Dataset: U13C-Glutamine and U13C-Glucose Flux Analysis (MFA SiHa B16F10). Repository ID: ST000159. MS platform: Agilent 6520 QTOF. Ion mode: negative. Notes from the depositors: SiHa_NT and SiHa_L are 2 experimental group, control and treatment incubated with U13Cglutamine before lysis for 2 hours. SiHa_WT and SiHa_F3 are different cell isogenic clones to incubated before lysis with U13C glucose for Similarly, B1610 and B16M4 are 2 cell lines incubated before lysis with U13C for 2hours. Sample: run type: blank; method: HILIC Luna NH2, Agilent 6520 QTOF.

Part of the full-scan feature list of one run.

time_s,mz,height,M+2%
1030,414.251,7.9e2,-
1031,460.302,7.7e2,-
1032,519.330,9.0e2,-
1032,380.903,8.3e2,-
1032,211.080,7.9e2,-
1033,372.862,1.3e3,-
1033,997.018,8.4e2,-
1034,252.924,1.5e3,-
1034,285.099,1.2e3,-
1034,208.071,1.1e3,-
1035,473.290,1.5e3,-
1035,193.055,1.1e3,-
1035,423.271,8.3e2,-
1036,217.100,8.4e2,-
1037,294.884,1.2e3,-
1037,318.148,1.1e3,-
1037,141.016,1.1e3,-
1037,435.274,1.0e3,-
1037,380.908,9.2e2,-
1037,259.921,9.1e2,-
1037,146.028,8.9e2,-
1037,285.045,7.5e2,-
1037,314.919,7.5e2,-
1038,332.853,7.8e2,-
1038,320.160,7.6e2,-
1040,391.240,9.1e2,-
1042,461.288,1.4e3,-
1042,254.890,1.0e3,-
1042,152.929,9.2e2,-
1043,271.097,1.1e3,-
1044,208.069,9.3e2,-
1044,407.260,7.4e2,-
1045,193.051,9.4e2,-
1045,198.953,8.1e2,-
1046,463.274,1.2e3,-
1046,348.866,9.2e2,-
1047,296.835,8.6e2,-
1047,132.935,8.1e2,-
1047,314.929,7.5e2,-
1048,394.868,1.8e3,-
1048,198.906,8.2e2,-
1048,218.853,7.7e2,-
1049,372.808,1.3e3,-
1049,136.892,8.0e2,-
1049,316.892,8.0e2,-
1050,217.854,1.3e3,-
1050,454.832,1.2e3,-
1050,325.006,9.7e2,-
1050,99.926,7.4e2,-
1051,260.920,9.7e2,-
1052,475.304,1.3e3,-
1052,276.820,1.2e3,-
1053,434.291,1.2e3,-
1054,160.893,1.3e3,-
1054,311.990,8.2e2,-
1056,236.953,1.5e3,-
1057,450.291,9.9e2,-
1057,407.275,7.5e2,-
1058,255.232,1.6e3,-
1058,134.971,1.2e3,-
1058,445.290,8.2e2,-
1058,691.975,8.0e2,-
1058,1030.012,7.5e2,-
1059,236.865,7.9e2,-
1059,314.923,7.6e2,-
1060,456.834,1.4e3,-
1060,429.838,1.2e3,-
1061,271.097,1.4e3,-
1061,216.855,1.0e3,-
1062,234.923,1.7e3,-
1062,448.265,9.2e2,-
1063,304.169,9.8e2,-
1064,390.251,1.5e3,-
1064,233.045,9.8e2,-
1065,489.293,1.0e3,-
1065,214.916,8.3e2,-
1065,454.836,8.2e2,-
1065,446.280,7.6e2,-
1066,347.212,9.8e2,-
1066,519.332,7.7e2,-
1066,285.045,7.4e2,-
1067,361.190,1.1e3,-
1068,138.935,1.1e3,-
1069,196.989,1.1e3,-
1069,260.920,8.9e2,-
1070,217.100,1.0e3,-
1070,413.875,8.1e2,-
1071,461.291,1.7e3,-
1072,363.205,9.5e2,-
1072,358.880,9.1e2,-
1072,372.866,7.4e2,-
1073,210.926,1.4e3,-
1073,353.859,1.1e3,-
1073,457.292,9.5e2,-
1073,304.167,9.2e2,-
1073,441.876,7.4e2,-
1074,435.280,1.2e3,-
1074,607.381,1.1e3,-
1074,255.235,1.0e3,-
1074,318.147,8.5e2,-
